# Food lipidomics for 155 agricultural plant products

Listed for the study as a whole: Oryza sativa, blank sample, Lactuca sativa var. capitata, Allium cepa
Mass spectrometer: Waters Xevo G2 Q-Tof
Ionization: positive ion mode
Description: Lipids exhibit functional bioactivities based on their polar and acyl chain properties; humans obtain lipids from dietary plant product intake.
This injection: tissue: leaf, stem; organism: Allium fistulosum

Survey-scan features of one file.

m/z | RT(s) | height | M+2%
714.506 | 457 | 6.3e2 | -
890.791 | 457 | 6.0e2 | -
960.828 | 457 | 5.7e2 | -
410.382 | 457 | 4.8e2 | -
716.524 | 457 | 3.8e2 | -
149.932 | 458 | 9.6e2 | -
1118.910 | 460 | 1.3e3 | -
846.753 | 460 | 1.2e3 | -
170.131 | 460 | 1.0e3 | -
873.692 | 460 | 7.1e2 | -
427.378 | 460 | 3.9e2 | -
111.091 | 460 | 3.6e2 | -
895.537 | 460 | 3.5e2 | -
908.776 | 461 | 6.3e2 | -
1010.863 | 461 | 6.0e2 | -
1135.918 | 461 | 4.3e2 | -
915.673 | 462 | 1.2e3 | -
1011.843 | 462 | 7.9e2 | -
965.811 | 462 | 5.5e2 | -
421.388 | 462 | 4.7e2 | -
780.689 | 462 | 2.7e2 | -
930.805 | 463 | 1.4e3 | -
391.289 | 463 | 1.2e3 | -
629.560 | 463 | 4.8e2 | -
915.814 | 463 | 4.8e2 | -
782.655 | 463 | 4.3e2 | -
901.720 | 463 | 3.5e2 | -
951.796 | 463 | 3.1e2 | -
1035.877 | 465 | 8.1e2 | -
190.960 | 465 | 6.7e2 | -
1094.900 | 465 | 6.3e2 | -
818.717 | 465 | 6.0e2 | -
931.816 | 467 | 1.3e3 | -
930.829 | 467 | 1.2e3 | -
780.720 | 467 | 3.3e2 | -
217.194 | 468 | 5.6e2 | -
795.694 | 468 | 5.2e2 | -
1008.829 | 468 | 4.8e2 | -
392.283 | 468 | 4.7e2 | -
716.518 | 468 | 4.6e2 | -
575.492 | 468 | 3.4e2 | -
259.244 | 470 | 1.2e3 | -
688.487 | 470 | 9.4e2 | -
177.164 | 470 | 9.1e2 | -
599.487 | 470 | 9.0e2 | -
149.133 | 470 | 8.6e2 | -
205.195 | 470 | 8.2e2 | -
149.020 | 470 | 6.5e2 | -
203.181 | 470 | 6.3e2 | -
395.366 | 470 | 5.9e2 | -
665.675 | 470 | 5.8e2 | -
163.151 | 470 | 5.6e2 | -
894.545 | 470 | 3.9e2 | -
135.116 | 470 | 3.8e2 | -
241.206 | 470 | 3.6e2 | -
381.351 | 470 | 2.7e2 | -
893.527 | 472 | 3.3e2 | -
207.157 | 472 | 2.7e2 | -
992.833 | 472 | 2.6e2 | -
964.669 | 473 | 4.6e2 | -
1037.863 | 473 | 4.3e2 | -
710.475 | 473 | 4.3e2 | -
914.855 | 473 | 4.2e2 | -
1120.931 | 475 | 1.4e3 | -
891.688 | 475 | 9.8e2 | -
397.382 | 475 | 8.8e2 | -
879.751 | 475 | 6.9e2 | -
884.758 | 475 | 6.2e2 | -
690.496 | 475 | 4.5e2 | -
880.773 | 475 | 3.9e2 | -
111.090 | 475 | 3.0e2 | -
353.322 | 475 | 2.9e2 | -
1013.858 | 476 | 1.2e3 | -
924.788 | 476 | 1.2e3 | -
963.678 | 476 | 6.7e2 | -
965.676 | 476 | 6.3e2 | -
1000.864 | 476 | 6.1e2 | -
844.746 | 476 | 4.2e2 | -
711.645 | 476 | 4.0e2 | -
715.517 | 476 | 2.8e2 | -
1026.867 | 477 | 1.0e3 | -
946.832 | 477 | 8.6e2 | -
410.384 | 477 | 6.4e2 | -
952.813 | 477 | 6.0e2 | -
971.822 | 477 | 5.0e2 | -
873.604 | 477 | 3.6e2 | -
895.549 | 477 | 3.1e2 | -
918.702 | 478 | 8.8e2 | -
721.730 | 478 | 7.2e2 | -
952.780 | 478 | 5.5e2 | -
690.519 | 478 | 5.2e2 | -
896.527 | 478 | 5.0e2 | -
984.822 | 478 | 4.6e2 | -
987.633 | 478 | 4.6e2 | -
845.735 | 478 | 3.5e2 | -
1028.879 | 478 | 2.9e2 | -
1022.865 | 478 | 2.7e2 | -
835.748 | 478 | 2.6e2 | -
794.718 | 479 | 1.3e3 | -
147.928 | 479 | 8.6e2 | -
722.725 | 479 | 8.3e2 | -
950.796 | 479 | 3.3e2 | -
721.715 | 480 | 1.0e3 | -
149.936 | 480 | 7.8e2 | -
926.799 | 480 | 6.8e2 | -
688.503 | 480 | 5.0e2 | -
917.827 | 480 | 3.4e2 | -
954.815 | 480 | 2.9e2 | -
794.731 | 481 | 1.0e3 | -
783.726 | 481 | 6.4e2 | -
665.682 | 481 | 3.4e2 | -
876.768 | 482 | 6.9e2 | -
945.816 | 482 | 5.5e2 | -
722.737 | 482 | 4.6e2 | -
877.804 | 482 | 3.3e2 | -
758.554 | 482 | 6.4e2 | -
893.539 | 482 | 5.1e2 | -
710.486 | 482 | 4.5e2 | -
199.170 | 482 | 3.0e2 | -
641.581 | 483 | 7.6e2 | -
700.647 | 483 | 5.6e2 | -
748.681 | 483 | 5.4e2 | -
747.675 | 483 | 5.3e2 | -
822.738 | 483 | 3.5e2 | -
782.729 | 484 | 1.0e3 | -
781.668 | 484 | 7.5e2 | -
782.573 | 484 | 5.9e2 | -
714.507 | 484 | 5.8e2 | -
926.841 | 484 | 4.9e2 | -
944.842 | 484 | 4.0e2 | -
695.474 | 484 | 2.8e2 | -
809.743 | 484 | 2.8e2 | -
963.817 | 484 | 1.3e3 | -
821.748 | 484 | 1.2e3 | 22
852.759 | 484 | 3.9e2 | -
198.161 | 484 | 3.5e2 | -
691.505 | 484 | 3.5e2 | -
1130.311 | 484 | 3.0e2 | -
872.585 | 484 | 1.1e3 | -
734.730 | 484 | 8.4e2 | -
712.496 | 484 | 4.6e2 | -
118.082 | 484 | 4.4e2 | -
889.817 | 484 | 3.8e2 | -
689.495 | 484 | 3.1e2 | -
1008.850 | 484 | 2.8e2 | -
666.634 | 484 | 2.8e2 | -
723.684 | 485 | 4.3e2 | -
1011.839 | 485 | 4.1e2 | -
949.764 | 485 | 3.1e2 | -
391.283 | 485 | 1.5e3 | -
188.959 | 485 | 1.0e3 | -
716.515 | 485 | 5.2e2 | -
480.519 | 485 | 2.9e2 | -
784.715 | 485 | 2.9e2 | -
925.783 | 485 | 1.1e3 | -
538.448 | 485 | 4.9e2 | -
712.481 | 485 | 4.4e2 | -
964.811 | 485 | 8.0e2 | -
926.823 | 485 | 4.8e2 | -
665.597 | 485 | 3.7e2 | -
907.510 | 485 | 2.6e2 | -
479.513 | 486 | 9.9e2 | -
684.662 | 486 | 8.5e2 | -
759.573 | 486 | 3.3e2 | -
1008.832 | 486 | 6.5e2 | -
1069.360 | 486 | 5.6e2 | -
784.565 | 486 | 4.4e2 | -
911.814 | 486 | 2.9e2 | -
338.339 | 486 | 7.2e2 | -
783.729 | 486 | 5.1e2 | -
630.621 | 486 | 4.8e2 | -
1070.338 | 486 | 4.5e2 | -
963.790 | 486 | 4.1e2 | -
279.161 | 486 | 3.7e2 | -
710.672 | 486 | 3.0e2 | -
780.547 | 486 | 2.8e2 | -
992.840 | 486 | 2.7e2 | -
918.812 | 486 | 5.0e2 | -
681.689 | 486 | 4.9e2 | -
894.544 | 486 | 4.7e2 | -
451.487 | 486 | 4.2e2 | -
392.291 | 486 | 3.8e2 | -
338.352 | 486 | 3.5e2 | -
849.775 | 487 | 5.0e2 | -
796.737 | 487 | 4.2e2 | -
735.744 | 487 | 4.0e2 | -
712.495 | 487 | 3.8e2 | -
772.509 | 487 | 3.7e2 | -
889.773 | 487 | 3.3e2 | -
853.769 | 487 | 3.0e2 | -
771.513 | 487 | 1.4e3 | -
767.649 | 487 | 7.0e2 | -
995.876 | 487 | 6.5e2 | -
758.570 | 487 | 5.9e2 | -
665.627 | 487 | 5.9e2 | -
723.677 | 487 | 5.7e2 | -
697.487 | 487 | 4.0e2 | -
691.520 | 487 | 3.6e2 | -
664.675 | 487 | 3.5e2 | -
714.533 | 487 | 3.1e2 | -
410.382 | 487 | 6.3e2 | -
926.784 | 487 | 4.7e2 | -
918.840 | 487 | 3.4e2 | -
685.646 | 487 | 3.0e2 | -
964.831 | 487 | 2.9e2 | -
848.746 | 488 | 1.4e3 | -
782.573 | 488 | 5.7e2 | -
241.201 | 488 | 3.2e2 | -
1022.887 | 488 | 1.3e3 | -
910.785 | 488 | 1.0e3 | -
994.876 | 488 | 7.8e2 | -
410.390 | 488 | 5.4e2 | -
1068.383 | 488 | 3.9e2 | -
771.524 | 488 | 1.1e3 | -
391.291 | 488 | 9.9e2 | -
766.646 | 488 | 8.8e2 | -
679.613 | 488 | 4.8e2 | -
1070.359 | 488 | 3.6e2 | -
903.813 | 488 | 3.2e2 | -
1009.833 | 488 | 2.6e2 | -
872.574 | 489 | 1.4e3 | -
708.656 | 489 | 1.4e3 | -
918.824 | 489 | 7.2e2 | -
958.861 | 489 | 4.4e2 | -
851.707 | 489 | 4.0e2 | -
852.713 | 489 | 3.6e2 | -
932.815 | 489 | 3.3e2 | -
723.665 | 489 | 2.9e2 | -
887.785 | 489 | 1.4e3 | -
947.798 | 489 | 4.1e2 | -
171.148 | 489 | 3.7e2 | -
1123.956 | 489 | 3.4e2 | -
911.795 | 489 | 2.9e2 | -
685.669 | 489 | 2.8e2 | -
190.957 | 490 | 9.8e2 | -
928.793 | 490 | 6.5e2 | -
849.758 | 490 | 5.0e2 | -
944.813 | 490 | 4.5e2 | -
993.845 | 490 | 3.6e2 | -
988.838 | 491 | 1.5e3 | -
1002.870 | 491 | 1.2e3 | -
942.821 | 491 | 1.1e3 | -
1008.866 | 491 | 8.2e2 | -
946.822 | 491 | 7.6e2 | -
1007.838 | 491 | 6.8e2 | -
129.103 | 491 | 6.6e2 | -
709.651 | 491 | 5.8e2 | -
873.617 | 491 | 4.8e2 | -
960.797 | 491 | 4.0e2 | -
855.751 | 491 | 3.8e2 | -
799.539 | 491 | 2.8e2 | -
886.790 | 492 | 1.5e3 | -
873.549 | 492 | 6.6e2 | -
960.852 | 493 | 5.6e2 | -
690.512 | 493 | 5.2e2 | -
902.790 | 493 | 3.7e2 | -
188.963 | 494 | 4.9e2 | -
692.521 | 494 | 3.2e2 | -
954.829 | 494 | 2.7e2 | -
944.830 | 495 | 7.8e2 | -
904.776 | 495 | 5.3e2 | -
973.829 | 495 | 5.1e2 | -
170.129 | 496 | 1.0e3 | -
919.718 | 496 | 8.4e2 | -
969.839 | 496 | 3.7e2 | -
537.441 | 497 | 8.8e2 | -
1014.869 | 497 | 5.9e2 | -
894.548 | 497 | 3.5e2 | -
783.558 | 497 | 3.0e2 | -
949.777 | 497 | 2.9e2 | -
956.814 | 497 | 2.8e2 | -
944.860 | 497 | 1.1e3 | -
714.499 | 497 | 5.8e2 | -
871.576 | 498 | 1.2e3 | -
860.773 | 498 | 1.2e3 | -
861.771 | 498 | 1.1e3 | -
790.787 | 498 | 5.6e2 | -
904.830 | 498 | 5.1e2 | -
796.729 | 499 | 1.1e3 | -
722.683 | 499 | 1.0e3 | -
672.632 | 499 | 9.4e2 | -
944.891 | 499 | 7.9e2 | -
190.963 | 499 | 5.3e2 | -
679.618 | 499 | 1.4e3 | -
874.799 | 499 | 1.0e3 | -
983.886 | 499 | 7.0e2 | -
629.566 | 499 | 5.9e2 | -
992.859 | 499 | 4.5e2 | -
694.719 | 499 | 4.4e2 | -
907.787 | 499 | 3.0e2 | -
697.486 | 499 | 3.0e2 | -
737.742 | 500 | 6.0e2 | -
782.566 | 500 | 5.6e2 | -
868.797 | 500 | 3.3e2 | -
867.784 | 500 | 3.3e2 | -
938.816 | 500 | 3.1e2 | -
966.834 | 501 | 1.2e3 | -
983.904 | 501 | 7.0e2 | -
823.774 | 501 | 6.0e2 | -
968.821 | 501 | 5.1e2 | -
188.958 | 502 | 7.1e2 | -
759.566 | 502 | 3.2e2 | -
750.724 | 502 | 6.5e2 | -
677.669 | 502 | 5.9e2 | -
751.737 | 502 | 5.5e2 | -
691.682 | 502 | 4.7e2 | -
708.624 | 502 | 4.4e2 | -
207.163 | 502 | 3.3e2 | -
147.932 | 502 | 1.0e3 | -
670.646 | 502 | 8.1e2 | -
893.518 | 502 | 6.0e2 | -
338.344 | 502 | 4.8e2 | -
149.933 | 502 | 1.2e3 | -
913.814 | 502 | 8.2e2 | -
888.805 | 502 | 8.1e2 | -
928.846 | 502 | 7.5e2 | -
709.730 | 502 | 7.3e2 | -
680.608 | 502 | 7.2e2 | -
944.852 | 502 | 6.7e2 | -
689.491 | 502 | 2.7e2 | -
976.809 | 503 | 7.9e2 | -
983.888 | 503 | 7.3e2 | -
977.851 | 503 | 6.5e2 | -
863.790 | 503 | 6.0e2 | -
888.765 | 503 | 4.1e2 | -
698.634 | 503 | 4.0e2 | -
111.093 | 503 | 3.0e2 | -
912.808 | 503 | 7.4e2 | -
915.807 | 503 | 6.6e2 | -
677.678 | 503 | 6.2e2 | -
749.723 | 503 | 4.4e2 | -
1022.880 | 503 | 4.2e2 | -
873.572 | 503 | 3.6e2 | -
945.742 | 503 | 3.3e2 | -
977.832 | 503 | 1.3e3 | -
391.286 | 503 | 1.2e3 | -
750.640 | 503 | 9.9e2 | -
749.763 | 503 | 3.9e2 | -
735.731 | 503 | 3.8e2 | -
279.160 | 503 | 3.4e2 | -
722.647 | 503 | 3.1e2 | -
712.475 | 503 | 2.6e2 | -
943.873 | 503 | 8.9e2 | -
1083.731 | 503 | 7.1e2 | -
875.804 | 503 | 7.0e2 | -
984.892 | 503 | 6.2e2 | -
241.204 | 503 | 4.3e2 | -
1084.711 | 503 | 3.8e2 | -
409.376 | 503 | 3.4e2 | -
894.539 | 503 | 3.3e2 | -
1110.931 | 503 | 3.1e2 | -
903.714 | 503 | 3.1e2 | -
693.451 | 503 | 3.0e2 | -
976.824 | 504 | 8.4e2 | -
872.571 | 504 | 7.6e2 | -
928.825 | 504 | 5.8e2 | -
759.566 | 504 | 4.0e2 | -
1008.879 | 504 | 3.0e2 | -
904.852 | 504 | 2.6e2 | -
888.787 | 504 | 8.9e2 | -
1085.713 | 504 | 8.5e2 | -
872.612 | 504 | 4.6e2 | -
978.822 | 504 | 4.0e2 | -
943.819 | 504 | 3.5e2 | -
719.467 | 504 | 2.6e2 | -
710.472 | 504 | 2.6e2 | -
902.821 | 504 | 8.5e2 | -
999.826 | 504 | 5.6e2 | -
710.701 | 504 | 5.0e2 | -
973.883 | 504 | 2.9e2 | -
694.696 | 505 | 7.0e2 | -
972.859 | 505 | 3.3e2 | -
691.698 | 505 | 1.5e3 | 31
1035.903 | 505 | 1.0e3 | -
913.796 | 505 | 9.6e2 | -
834.755 | 505 | 6.3e2 | -
979.866 | 505 | 4.0e2 | -
715.512 | 505 | 3.5e2 | -
736.751 | 505 | 3.0e2 | -
409.395 | 505 | 2.7e2 | -
149.025 | 505 | 8.9e2 | -
190.959 | 505 | 7.9e2 | -
943.854 | 505 | 7.2e2 | -
1085.731 | 505 | 6.4e2 | -
207.160 | 505 | 4.7e2 | -
824.757 | 505 | 4.4e2 | -
722.714 | 505 | 3.0e2 | -
750.761 | 506 | 4.7e2 | -
167.035 | 506 | 4.0e2 | -
279.154 | 506 | 3.8e2 | -
188.961 | 506 | 5.9e2 | -
914.788 | 506 | 4.1e2 | -
710.479 | 506 | 3.4e2 | -
575.495 | 506 | 2.7e2 | -
950.818 | 507 | 1.3e3 | -
976.802 | 507 | 5.5e2 | -
904.810 | 507 | 3.7e2 | -
950.804 | 507 | 1.3e3 | -
854.727 | 507 | 1.1e3 | -
870.705 | 507 | 5.7e2 | -
